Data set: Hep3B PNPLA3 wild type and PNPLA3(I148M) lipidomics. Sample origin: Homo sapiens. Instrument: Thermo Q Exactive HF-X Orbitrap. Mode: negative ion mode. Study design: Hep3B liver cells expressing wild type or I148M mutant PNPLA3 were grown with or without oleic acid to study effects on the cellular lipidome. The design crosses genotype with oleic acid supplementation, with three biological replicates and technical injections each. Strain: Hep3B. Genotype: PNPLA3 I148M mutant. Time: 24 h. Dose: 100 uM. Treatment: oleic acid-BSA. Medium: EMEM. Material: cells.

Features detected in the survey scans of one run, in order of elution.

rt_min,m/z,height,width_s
24.02,1012.8745,8.1e4,121
24.02,713.5375,5.6e4,75
24.02,248.9482,5.0e4,12
24.03,701.5841,3.4e5,156
24.03,499.4355,3.3e5,186
24.03,713.6203,1.8e5,154
24.03,743.5954,1.8e5,160
24.03,710.6498,1.4e5,162
24.03,513.4518,1.1e5,180
24.03,471.4041,6.5e4,162
24.03,248.8863,5.1e4,19
24.03,249.0310,5.1e4,68
24.03,567.5366,3.8e4,42
24.03,624.8682,3.7e4,17
24.05,583.5308,2.7e5,185
24.05,611.5625,2.1e5,186
24.05,732.6251,5.9e4,84
24.05,412.3881,5.4e4,9
24.05,557.5030,4.5e4,44
24.05,542.4864,4.3e4,134
24.05,471.3871,4.3e4,144
24.05,522.9142,3.9e4,32
24.06,326.1875,3.7e4,52
24.06,650.6538,3.5e4,15
24.08,709.6464,2.8e5,181
24.08,1028.8693,2.4e5,193
24.08,214.3993,7.7e4,32
24.08,513.4333,5.4e4,68
24.09,556.5019,1.6e5,185
24.09,203.9285,4.5e4,20
24.09,810.9095,3.6e4,14
24.12,1097.8593,3.7e4,7
24.14,685.5884,5.6e4,111
24.17,794.6325,1.5e5,97
24.17,486.4229,4.2e4,186
24.18,569.4950,3.8e4,6
24.20,639.5941,1.4e5,186
24.20,637.5902,5.1e4,125
24.20,743.6326,4.8e4,120
24.20,841.6272,4.3e4,94
24.21,778.6374,5.7e4,60
24.23,687.4853,4.0e4,79
24.24,763.6043,1.4e5,58
24.24,482.3355,4.2e4,18
24.26,688.9571,3.9e4,185
24.27,571.4761,5.1e4,29
24.27,782.8318,3.8e4,21
24.30,541.4847,9.9e4,178
24.30,757.6463,8.8e4,153
24.32,728.6031,6.2e4,49
24.32,265.1479,4.3e4,137
24.32,1044.8567,3.5e4,93
24.33,638.5941,4.2e4,11
24.36,214.4027,6.6e4,31
24.36,213.9105,6.3e4,65
24.42,735.5818,3.1e5,182
24.42,658.4774,3.5e4,22
24.45,769.5700,1.4e5,97
24.47,542.4862,4.1e4,33
24.48,1007.8972,5.3e4,18
24.51,742.9223,3.9e4,45
24.53,799.6095,1.3e5,97
24.53,715.6131,1.0e5,100
24.53,721.5859,5.4e4,96
24.53,248.8862,4.1e4,35
24.54,1029.8727,9.7e4,149
24.54,840.6214,5.9e4,59
24.54,1008.9008,3.8e4,83
24.54,429.3567,3.7e4,37
24.56,1141.8428,4.3e4,37
24.57,227.0922,4.6e4,65
24.57,686.5089,3.5e4,41
24.59,770.5743,6.8e4,99
24.59,758.6497,5.1e4,44
24.60,691.6974,3.5e4,77
24.60,543.4444,3.5e4,59
24.63,861.5923,9.6e4,98
24.63,812.5853,5.6e4,97
24.65,777.6339,1.2e5,99
24.65,630.4456,3.5e4,21
24.66,815.6042,1.7e5,97
24.71,214.4008,7.0e4,15
24.71,1017.8371,5.6e4,26
24.71,599.5075,3.5e4,54
24.72,823.6232,3.7e4,19
24.77,214.4040,6.7e4,9
24.77,795.5877,6.0e4,30
24.78,248.9450,5.8e4,15
24.78,248.8903,4.4e4,50
24.78,249.0347,4.2e4,16
24.80,742.6321,6.0e4,56
24.80,625.5774,4.5e4,13
24.80,774.6440,3.7e4,37
24.80,687.4852,3.6e4,19
24.81,597.5466,7.1e4,29
24.81,553.5020,4.1e4,14
24.81,273.9804,4.0e4,26
24.83,1095.8528,1.3e5,98
24.83,677.5437,6.1e4,96
24.84,1097.8601,4.3e4,27
24.85,860.5904,2.4e5,98
24.85,653.6088,3.9e4,4
24.90,657.4745,8.3e4,40
24.90,469.4261,3.6e4,31
24.91,839.6186,1.1e5,60
24.91,214.4018,6.3e4,10
24.93,781.6078,6.7e4,98
24.93,816.6071,4.1e4,12
24.93,622.6226,3.6e4,34
24.94,1011.8708,1.0e5,154
24.94,716.6164,6.0e4,9
24.94,1044.8567,3.6e4,9
24.96,762.6008,2.4e5,100
24.96,1096.8566,8.8e4,98
24.96,277.1445,4.6e4,27
24.97,1079.8578,4.3e4,37
24.99,299.9190,2.5e5,201
24.99,229.9369,4.4e4,12
24.99,825.6323,3.7e4,56
25.00,843.5924,2.2e5,61
25.00,815.5625,4.3e4,98
25.02,233.9302,2.5e5,7
25.02,204.9399,2.4e5,6
25.02,216.8792,2.1e5,14
25.02,234.9291,2.1e5,5
25.02,230.9313,2.0e5,5
25.02,202.9391,1.8e5,5
25.02,238.9317,1.8e5,10
25.02,232.9300,1.4e5,10
25.02,792.8604,1.0e5,5
25.02,206.9419,9.6e4,5
25.02,860.8475,7.2e4,4
25.02,390.8700,5.0e4,11
25.02,201.9402,3.6e4,30
25.03,656.8852,2.9e5,5
25.03,536.8839,2.4e5,5
25.03,220.8771,2.2e5,15
25.03,724.8729,1.8e5,5
25.03,672.8594,1.4e5,5
25.03,367.9065,1.4e5,9
25.03,224.8799,1.4e5,15
25.03,221.8784,1.2e5,15
25.03,650.8674,1.2e5,5
25.03,203.9404,1.1e5,5
25.03,218.8775,1.0e5,16
25.03,435.8937,9.3e4,8
25.03,740.8468,9.1e4,5
25.03,718.8558,7.7e4,5
25.03,634.8905,7.6e4,6
25.03,808.8341,7.5e4,5
25.03,786.8430,6.1e4,5
25.03,876.8217,6.0e4,3
25.03,439.8881,5.9e4,5
25.03,692.8554,5.4e4,5
25.03,506.9816,4.4e4,22
25.03,854.8295,4.4e4,5
25.03,203.9284,4.0e4,9
25.03,540.9038,3.8e4,5
25.03,507.8755,3.6e4,5
25.05,400.9091,3.4e5,5
25.05,446.9053,3.1e5,5
25.05,468.8963,2.8e5,5
25.05,430.9280,2.5e5,5
25.05,604.8716,2.4e5,5
25.05,514.8926,2.4e5,5
25.05,582.8800,1.9e5,5
25.05,498.9158,1.5e5,5
25.05,566.9031,1.3e5,5
25.05,288.1398,1.2e5,9
25.05,530.8672,9.1e4,5
25.05,336.9414,7.9e4,5
25.05,404.9297,7.6e4,5
25.05,416.8830,7.2e4,4
25.05,216.9806,7.1e4,8
25.05,598.8549,6.6e4,5
25.05,462.8796,6.6e4,5
25.05,666.8421,6.6e4,5
25.05,371.9010,6.3e4,6
25.05,484.8702,6.0e4,5
25.05,702.8784,5.7e4,5
25.05,620.8459,5.4e4,4
25.05,348.8958,5.1e4,3
25.05,734.8300,4.5e4,4
25.05,556.8796,4.4e4,5
25.05,254.9167,4.3e4,5
25.05,472.9163,4.3e4,5
25.05,624.8672,4.1e4,5
25.05,608.8918,3.5e4,11
25.06,424.9111,1.1e5,5
25.06,356.9241,9.6e4,6
25.06,394.8918,8.4e4,5
25.06,328.9034,8.1e4,6
25.06,260.9161,6.9e4,6
25.06,268.9540,6.6e4,5
25.06,326.9046,6.2e4,6
25.06,560.8853,5.9e4,5
25.06,303.9133,5.7e4,9
25.06,396.8908,4.8e4,6
25.06,408.9334,4.6e4,5
25.06,257.9188,4.6e4,6
